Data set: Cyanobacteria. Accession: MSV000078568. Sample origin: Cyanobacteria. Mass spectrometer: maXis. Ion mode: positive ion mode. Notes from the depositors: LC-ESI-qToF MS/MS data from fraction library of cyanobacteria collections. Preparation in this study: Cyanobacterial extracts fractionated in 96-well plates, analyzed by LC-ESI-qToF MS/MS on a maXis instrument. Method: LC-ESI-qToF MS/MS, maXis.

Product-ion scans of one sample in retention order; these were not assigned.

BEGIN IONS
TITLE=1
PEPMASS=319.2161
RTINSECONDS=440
317.213 100
285.164 83
259.107 81
248.053 71
230.893 67
107.052 64
317.088 61
135.080 60
247.089 60
173.131 59
250.958 59
288.764 57
225.218 53
273.174 53
303.157 53
199.129 51
245.053 51
316.223 49
249.916 47
END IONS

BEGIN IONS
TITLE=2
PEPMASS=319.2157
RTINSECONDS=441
317.210 100
253.103 30
261.109 29
317.113 29
163.146 26
300.267 26
153.061 25
156.114 25
236.900 24
163.111 23
313.067 23
317.151 22
279.229 21
271.128 20
317.283 16
END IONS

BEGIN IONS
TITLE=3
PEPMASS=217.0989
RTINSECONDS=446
84.103 100
215.093 92
165.100 83
86.036 81
138.073 73
211.209 60
215.122 54
END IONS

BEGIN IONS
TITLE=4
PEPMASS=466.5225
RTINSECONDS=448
464.261 100
401.231 92
464.313 86
254.133 82
134.034 77
351.211 76
373.215 73
291.231 71
319.839 70
395.863 68
242.279 67
341.239 67
463.275 67
463.894 67
332.875 65
316.177 64
109.098 62
246.188 62
327.930 62
464.455 61
255.238 59
260.110 59
END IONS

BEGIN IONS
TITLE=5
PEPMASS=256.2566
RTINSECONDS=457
195.912 100
225.167 91
226.052 89
203.151 84
138.134 81
120.081 80
187.061 80
227.095 80
109.098 77
133.083 73
163.147 72
134.015 70
147.078 67
243.026 67
175.113 64
237.084 64
66.884 63
135.117 63
216.104 63
102.088 59
149.045 59
195.954 59
END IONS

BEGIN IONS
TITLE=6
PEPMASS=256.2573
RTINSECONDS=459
178.049 100
77.104 95
70.044 93
204.133 88
224.141 88
118.972 86
151.869 86
144.139 85
214.213 83
221.115 83
179.142 80
200.132 76
150.133 73
161.127 73
236.181 73
240.273 73
133.960 71
197.128 71
150.988 68
167.126 66
186.186 66
160.091 63
END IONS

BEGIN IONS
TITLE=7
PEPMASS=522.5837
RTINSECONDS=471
310.161 100
188.103 81
258.988 73
270.237 73
441.144 73
364.990 67
477.833 67
455.751 63
327.869 60
300.967 59
442.336 59
397.302 54
519.325 54
189.078 51
406.253 51
428.829 51
455.793 51
518.872 50
END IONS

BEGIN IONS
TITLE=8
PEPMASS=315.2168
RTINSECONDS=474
313.208 100
120.103 43
277.215 42
275.158 34
213.125 32
245.072 30
313.268 28
249.919 27
255.233 27
END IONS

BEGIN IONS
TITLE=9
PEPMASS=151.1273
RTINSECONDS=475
135.104 100
134.094 26
151.130 20
136.109 9
91.054 8
132.869 8
137.111 8
149.123 8
120.077 8
105.943 7
END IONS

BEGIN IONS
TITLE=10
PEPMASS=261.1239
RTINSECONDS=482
259.286 100
259.117 77
134.987 45
259.087 41
195.130 39
217.144 38
139.111 37
213.075 37
243.085 37
221.968 36
217.869 35
259.180 35
133.061 34
219.933 33
259.215 33
258.277 32
129.984 31
177.123 30
182.121 30
162.934 29
232.158 29
END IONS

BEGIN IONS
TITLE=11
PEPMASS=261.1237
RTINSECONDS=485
259.283 100
259.111 94
217.150 57
162.054 53
185.042 50
179.147 47
253.972 43
258.290 38
241.889 36
259.153 35
END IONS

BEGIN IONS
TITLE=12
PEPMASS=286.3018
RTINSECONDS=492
284.295 100
220.940 54
243.132 37
201.074 33
283.180 33
216.966 32
271.181 30
182.961 29
284.036 29
141.957 29
183.071 29
151.095 27
269.300 27
191.864 26
268.301 26
284.337 25
END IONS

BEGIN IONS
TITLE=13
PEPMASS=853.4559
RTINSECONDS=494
124.998 100
441.893 96
672.654 94
851.556 94
261.116 93
767.387 91
272.943 87
585.363 87
169.033 85
466.788 83
743.370 81
283.010 80
823.245 80
563.551 78
559.458 76
341.305 74
271.076 72
362.922 72
406.888 70
556.078 70
618.355 69
640.423 67
END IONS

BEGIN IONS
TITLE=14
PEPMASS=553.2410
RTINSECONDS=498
551.353 100
226.951 39
551.440 39
299.202 39
333.217 38
338.228 38
231.120 37
429.218 35
550.338 35
550.636 35
551.230 35
177.106 35
269.234 35
273.246 33
284.899 32
233.112 32
216.925 31
318.930 31
504.861 31
487.366 29
162.898 27
288.951 27
END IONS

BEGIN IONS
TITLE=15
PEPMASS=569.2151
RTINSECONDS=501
362.926 100
158.964 71
430.902 62
177.985 54
567.333 50
400.949 49
360.753 48
416.889 48
536.326 48
459.268 46
507.584 45
359.261 44
494.124 44
226.956 41
372.228 41
261.129 40
265.969 40
294.943 39
307.183 39
183.058 38
305.911 37
399.209 37
END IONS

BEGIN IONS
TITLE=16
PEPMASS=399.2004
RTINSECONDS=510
319.225 100
346.181 90
397.232 86
307.861 76
358.158 74
199.073 72
397.301 72
275.181 69
200.925 58
359.315 57
149.128 56
150.124 56
249.165 56
166.056 54
300.151 53
297.234 51
308.070 51
267.859 50
361.154 49
397.195 37
END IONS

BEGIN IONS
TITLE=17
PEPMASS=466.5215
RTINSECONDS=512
464.317 100
463.278 84
399.221 59
179.961 56
314.866 54
184.891 51
464.284 48
265.979 47
428.732 47
214.248 46
332.949 46
400.248 46
172.090 44
424.182 42
424.240 42
125.028 41
324.825 41
400.865 41
242.283 39
429.288 39
END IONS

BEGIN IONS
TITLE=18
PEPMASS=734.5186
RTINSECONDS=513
540.497 100
522.486 93
558.509 89
716.536 42
717.523 38
541.499 37
559.513 30
523.495 29
250.253 15
718.509 13
504.468 11
268.268 11
286.275 11
560.500 10
269.264 10
226.950 9
504.511 9
251.251 9
524.495 9
571.206 8
272.263 8
109.100 7
END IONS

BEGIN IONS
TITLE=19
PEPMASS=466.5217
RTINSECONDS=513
463.292 100
463.776 55
240.263 49
464.305 49
198.085 46
199.092 45
464.751 44
242.290 41
427.252 41
273.051 40
329.171 39
241.103 35
292.935 35
293.088 34
END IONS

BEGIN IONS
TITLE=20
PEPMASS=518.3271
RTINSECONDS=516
515.394 100
507.859 78
516.254 53
386.738 51
480.321 49
283.268 48
501.339 48
144.077 48
516.359 48
505.402 45
469.803 44
515.862 44
188.108 44
269.316 41
508.346 40
515.276 40
516.389 40
481.238 39
364.204 39
210.108 38
292.929 38
312.916 38
END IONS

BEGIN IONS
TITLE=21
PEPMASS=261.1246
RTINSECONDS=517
259.082 100
259.131 64
241.097 38
179.968 35
237.173 33
237.198 30
213.020 29
195.102 28
200.116 28
259.281 28
201.139 28
199.087 26
129.047 26
103.041 25
226.151 25
163.147 24
173.109 24
221.107 24
238.137 24
236.004 23
223.171 22
END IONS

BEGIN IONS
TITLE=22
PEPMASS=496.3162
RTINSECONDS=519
362.928 100
486.342 100
226.950 82
463.263 73
494.569 73
493.861 67
279.202 64
294.934 62
133.083 61
349.125 61
379.907 58
437.848 57
242.018 56
188.097 53
189.012 53
210.113 53
225.257 53
288.923 53
373.210 53
201.017 52
433.237 52
457.167 51
END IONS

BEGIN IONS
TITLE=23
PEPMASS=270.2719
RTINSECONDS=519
197.248 100
133.965 96
253.239 93
158.962 89
190.968 87
201.029 80
140.108 78
END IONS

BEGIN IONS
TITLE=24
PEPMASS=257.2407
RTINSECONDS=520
145.121 100
135.115 94
111.115 92
103.075 75
195.172 66
188.171 63
137.137 58
97.062 54
97.100 51
121.032 47
115.124 46
131.128 46
159.138 46
101.060 45
165.161 45
123.112 43
149.137 43
221.228 42
239.157 42
121.101 41
109.093 39
187.167 39
END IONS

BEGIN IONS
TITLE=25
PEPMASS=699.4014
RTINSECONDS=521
507.326 100
587.291 91
588.297 31
508.330 25
445.295 24
569.286 15
697.571 13
367.111 12
436.230 11
427.232 11
697.450 11
552.755 10
252.237 10
489.312 9
105.070 9
337.115 8
165.164 8
695.545 8
107.968 8
453.121 8
684.483 8
633.340 7
END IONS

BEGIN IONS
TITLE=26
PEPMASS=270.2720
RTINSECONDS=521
233.193 100
201.074 79
96.960 77
268.261 75
149.135 74
213.075 72
254.984 72
106.916 70
119.082 65
175.996 63
199.165 63
230.950 63
213.183 61
END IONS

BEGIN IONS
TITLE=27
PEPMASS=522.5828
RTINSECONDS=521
123.123 100
224.156 82
443.920 82
518.831 74
320.185 72
431.363 72
277.214 71
396.346 71
520.597 68
270.316 66
344.304 63
519.335 63
268.307 62
225.257 60
485.144 60
232.122 59
293.129 59
441.198 57
445.221 57
462.335 57
489.409 57
493.406 57
END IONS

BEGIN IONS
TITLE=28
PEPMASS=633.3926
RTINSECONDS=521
521.284 100
551.429 87
331.216 83
301.209 54
569.451 53
419.277 43
593.387 42
313.206 40
552.441 40
395.150 38
631.386 38
521.219 35
169.024 35
336.213 33
295.192 32
421.296 31
430.137 28
597.447 28
282.093 27
332.233 27
205.195 26
548.808 26
END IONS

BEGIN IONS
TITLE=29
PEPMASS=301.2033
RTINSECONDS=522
258.251 100
257.248 39
259.252 20
280.868 12
251.179 12
276.264 12
163.906 11
109.101 11
240.273 10
160.143 10
239.237 10
111.117 10
164.988 9
242.242 9
162.995 9
220.205 9
240.205 9
240.238 9
97.101 9
260.255 9
229.151 8
95.086 8
END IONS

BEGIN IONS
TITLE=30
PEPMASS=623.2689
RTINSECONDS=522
532.245 100
515.242 93
551.258 83
550.253 82
560.233 80
559.232 67
476.215 57
605.286 53
531.238 52
549.257 52
270.273 51
522.222 51
552.267 48
503.249 47
504.258 43
485.217 40
537.224 40
621.520 40
518.215 39
494.261 39
522.256 39
243.104 38
END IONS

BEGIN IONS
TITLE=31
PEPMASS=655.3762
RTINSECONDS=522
463.304 100
543.270 84
464.305 28
544.271 23
401.269 16
401.296 16
545.278 14
445.292 10
525.262 9
133.976 7
465.315 6
404.354 5
191.009 5
377.210 5
207.005 4
526.267 4
401.139 4
318.137 4
124.996 4
399.220 4
246.098 4
264.102 4
END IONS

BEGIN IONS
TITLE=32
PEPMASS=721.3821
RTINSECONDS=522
609.276 100
369.139 72
507.335 68
455.310 57
489.331 57
610.297 57
519.131 47
317.183 43
549.499 43
281.102 41
161.135 40
558.481 39
710.463 38
173.076 37
509.345 36
570.123 36
294.904 34
447.910 34
508.340 34
610.256 34
247.205 34
325.118 34
END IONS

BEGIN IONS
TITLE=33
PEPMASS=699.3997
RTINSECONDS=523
507.331 100
587.295 81
445.290 46
508.336 24
678.447 20
589.299 19
588.302 19
633.360 18
603.803 16
587.361 15
569.281 14
214.119 14
570.289 13
110.037 13
594.251 13
537.266 12
577.507 12
697.573 12
318.105 12
441.174 12
566.901 12
552.283 11
END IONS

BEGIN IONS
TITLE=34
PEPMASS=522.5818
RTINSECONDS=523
270.317 100
457.329 83
137.132 65
519.439 61
455.292 60
491.054 58
270.277 57
343.194 57
434.233 57
485.355 54
313.208 53
327.178 53
480.278 52
483.230 52
302.229 51
382.842 49
394.155 49
221.133 48
415.102 48
165.013 47
435.221 47
442.253 47
END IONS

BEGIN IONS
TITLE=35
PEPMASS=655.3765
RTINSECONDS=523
543.268 100
463.303 94
464.309 38
401.296 22
525.258 17
401.266 15
544.273 14
465.306 12
402.303 11
653.422 10
445.292 9
413.336 8
422.359 7
463.241 7
652.248 7
527.285 7
143.099 6
463.208 6
543.464 6
219.137 6
320.156 6
614.831 6
END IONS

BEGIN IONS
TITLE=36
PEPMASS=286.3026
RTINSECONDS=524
284.292 100
249.151 84
284.327 62
182.893 57
158.100 55
158.120 54
END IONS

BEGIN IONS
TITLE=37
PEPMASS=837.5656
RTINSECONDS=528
226.953 100
437.182 40
566.897 39
576.501 35
575.512 34
430.913 32
249.189 31
702.860 31
627.804 30
771.491 29
704.894 28
227.951 27
327.938 26
574.050 25
635.929 25
835.522 25
399.221 24
723.493 23
415.804 22
699.425 22
522.592 22
189.070 21
END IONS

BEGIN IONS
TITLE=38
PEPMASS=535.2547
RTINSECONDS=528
533.258 100
435.252 97
507.280 87
433.206 75
447.219 71
436.260 53
533.361 53
119.080 38
446.823 38
508.341 38
493.261 38
492.213 33
431.166 32
129.989 31
218.958 31
448.230 31
456.309 31
433.736 30
159.922 28
471.448 28
271.118 27
437.257 27
END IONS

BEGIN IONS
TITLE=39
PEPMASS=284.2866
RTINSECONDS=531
252.126 100
115.075 79
229.109 79
270.192 77
130.125 76
91.054 71
267.171 71
135.117 70
141.057 70
125.132 67
282.285 64
207.124 63
186.985 61
178.998 60
133.084 59
269.309 57
109.100 56
125.964 56
149.135 56
243.051 56
117.093 53
171.143 53
END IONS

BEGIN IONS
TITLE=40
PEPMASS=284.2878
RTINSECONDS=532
102.096 100
243.225 94
121.095 88
265.256 88
177.158 85
208.111 85
282.267 79
192.181 77
268.298 77
112.954 75
263.883 73
153.162 71
167.142 71
133.082 69
163.150 69
184.171 69
189.865 69
173.969 67
222.984 67
END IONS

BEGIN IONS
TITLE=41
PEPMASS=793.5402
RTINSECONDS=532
363.942 100
760.417 100
640.337 96
231.010 92
441.308 91
413.154 89
161.985 87
367.283 85
456.853 85
312.237 83
622.842 83
751.051 83
496.843 81
416.275 79
723.273 77
760.472 77
728.469 74
521.878 72
775.390 72
302.211 66
626.832 66
727.456 66
END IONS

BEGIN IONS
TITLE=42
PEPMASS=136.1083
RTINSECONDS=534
121.089 100
134.076 50
102.010 34
66.027 30
99.100 30
120.081 28
116.106 27
112.990 27
86.110 24
122.095 23
106.068 23
117.958 20
END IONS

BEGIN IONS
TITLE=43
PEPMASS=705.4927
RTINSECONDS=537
226.954 100
430.914 62
661.397 54
360.945 48
426.336 46
226.873 41
409.832 39
499.166 39
702.484 38
213.087 38
235.170 37
175.034 36
701.507 35
144.924 34
329.829 34
362.929 34
664.102 33
684.541 33
505.156 32
288.925 32
483.182 32
504.454 32
END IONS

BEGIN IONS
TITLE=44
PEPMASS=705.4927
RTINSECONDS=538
634.359 100
226.947 84
295.972 79
701.490 76
158.964 72
388.290 71
95.049 65
514.878 60
437.183 59
275.065 57
686.824 57
259.953 56
685.505 56
211.090 55
572.983 54
177.107 52
335.255 51
635.362 51
534.493 50
569.287 50
639.426 50
287.086 49
END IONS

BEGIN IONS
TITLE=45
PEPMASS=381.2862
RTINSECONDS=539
226.952 100
139.151 86
242.924 77
311.151 73
261.136 67
175.947 63
337.990 63
293.839 60
261.853 59
175.106 58
236.907 56
215.047 55
356.137 54
295.164 53
247.108 51
315.244 51
339.180 51
107.966 49
299.182 49
377.244 47
230.195 46
264.925 46
END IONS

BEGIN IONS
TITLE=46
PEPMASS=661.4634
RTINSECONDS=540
658.358 100
303.150 98
239.185 91
439.195 87
440.393 87
659.406 87
362.937 86
386.269 86
629.406 84
659.301 82
324.993 79
189.010 75
659.352 75
499.260 73
507.144 73
330.252 71
172.129 70
321.715 70
424.895 70
524.810 70
658.393 70
184.912 68
END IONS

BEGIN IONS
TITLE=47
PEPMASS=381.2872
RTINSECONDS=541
379.200 100
235.210 71
242.930 68
365.359 66
370.157 61
158.963 60
368.214 60
205.155 59
334.868 59
107.968 53
239.237 52
323.881 51
312.001 47
341.202 47
99.045 46
128.954 45
264.928 44
303.288 44
373.211 44
228.958 42
267.067 42
301.140 42
END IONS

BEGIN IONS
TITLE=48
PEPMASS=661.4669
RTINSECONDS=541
226.946 100
301.219 95
262.952 78
491.331 77
307.130 75
285.170 67
343.160 63
628.861 63
253.078 60
451.369 60
354.827 59
593.252 59
406.177 58
646.744 56
133.079 55
269.956 55
620.981 55
194.977 53
381.305 53
658.554 53
172.111 52
659.535 52
END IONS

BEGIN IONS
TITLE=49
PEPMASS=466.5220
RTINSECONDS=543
463.274 100
463.773 59
393.858 46
328.262 39
463.388 37
430.289 34
435.735 34
197.973 33
351.856 32
464.334 32
344.116 31
144.077 30
463.354 29
174.934 29
242.288 29
430.702 29
405.043 28
END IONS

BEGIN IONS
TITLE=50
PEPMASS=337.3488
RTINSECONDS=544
240.267 100
163.114 65
215.064 62
112.112 53
335.180 53
269.996 51
280.261 46
119.082 45
271.112 45
290.210 44
321.326 43
184.890 42
267.282 40
241.273 39
END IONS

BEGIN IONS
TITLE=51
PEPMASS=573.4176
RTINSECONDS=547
570.322 100
458.291 65
264.196 60
276.939 55
208.108 50
357.151 50
184.952 48
135.003 46
167.065 45
188.100 43
217.085 41
332.334 41
501.235 41
242.920 39
523.287 37
369.093 36
504.815 36
329.193 35
492.558 34
570.540 33
571.477 33
END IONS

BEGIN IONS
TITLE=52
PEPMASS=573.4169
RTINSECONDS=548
570.330 100
569.309 96
571.342 84
567.336 82
320.238 76
105.072 70
218.928 70
568.345 70
126.895 68
125.098 67
429.258 67
308.150 66
370.230 66
373.892 62
362.921 61
507.453 61
571.844 59
545.443 57
568.468 57
157.083 56
272.201 56
407.008 56
END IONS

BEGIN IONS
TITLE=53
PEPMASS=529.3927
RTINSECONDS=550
527.810 100
262.923 98
527.425 96
482.260 92
327.941 90
285.211 88
292.231 87
387.170 87
525.303 85
417.258 83
337.865 81
526.284 81
346.902 79
481.273 79
177.115 77
158.967 75
385.237 75
394.890 73
416.770 73
526.880 73
430.905 71
463.192 71
END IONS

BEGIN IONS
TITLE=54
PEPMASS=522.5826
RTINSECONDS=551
507.442 100
318.936 79
439.162 68
270.323 66
387.028 66
389.722 66
520.356 66
441.722 64
444.344 64
133.089 61
499.300 60
246.861 57
317.846 57
504.302 57
520.557 57
461.386 56
494.783 56
519.364 56
157.088 55
227.959 55
320.867 55
331.204 55
END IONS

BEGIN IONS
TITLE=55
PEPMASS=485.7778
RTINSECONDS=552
226.955 100
483.248 73
315.085 56
474.299 55
225.251 54
245.072 51
380.210 49
362.933 48
352.910 47
331.099 43
416.064 43
447.201 42
303.115 41
447.239 41
442.190 40
415.332 39
465.168 38
442.312 37
445.919 37
253.110 35
337.138 34
448.267 34
END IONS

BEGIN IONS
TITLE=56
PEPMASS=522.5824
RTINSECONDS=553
455.278 100
180.126 88
202.100 85
519.330 85
385.252 78
258.236 75
520.585 75
137.132 74
455.119 72
265.956 69
393.203 69
184.885 68
221.086 68
270.314 68
512.527 68
383.220 63
420.109 63
479.476 63
337.854 62
447.782 62
503.310 62
275.147 60
END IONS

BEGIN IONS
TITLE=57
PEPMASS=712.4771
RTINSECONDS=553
536.461 100
537.469 53
226.953 25
642.419 21
560.857 19
426.324 17
538.477 17
695.620 17
709.493 17
578.471 16
398.283 15
150.126 15
602.914 15
243.946 14
692.778 14
709.456 14
709.997 14
220.944 14
698.599 14
328.836 13
522.360 13
158.962 13
END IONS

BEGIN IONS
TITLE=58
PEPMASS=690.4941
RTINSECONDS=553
514.481 100
496.472 74
515.484 55
270.278 38
252.267 23
497.476 21
244.232 17
516.488 15
385.225 13
420.896 12
382.293 11
517.485 11
672.511 11
158.967 10
179.179 9
171.107 9
368.291 9
226.112 9
271.082 9
320.235 8
550.381 8
170.195 8
END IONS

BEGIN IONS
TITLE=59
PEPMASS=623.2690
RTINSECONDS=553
550.259 100
551.255 73
477.224 36
407.225 29
179.179 28
468.975 28
428.991 26
507.202 25
595.283 25
462.211 24
478.230 24
281.937 24
620.416 23
507.283 23
126.055 22
574.374 22
463.256 21
514.259 20
317.172 20
536.243 20
488.209 19
512.892 19
END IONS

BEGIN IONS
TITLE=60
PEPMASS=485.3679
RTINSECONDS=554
482.547 100
483.182 64
226.956 61
319.153 53
367.204 53
188.103 52
256.267 52
268.187 51
353.288 51
443.242 49
311.204 48
356.652 48
332.938 47
453.766 47
445.192 46
232.201 44
416.308 44
483.319 44
219.134 43
471.789 41
304.937 40
440.890 39
END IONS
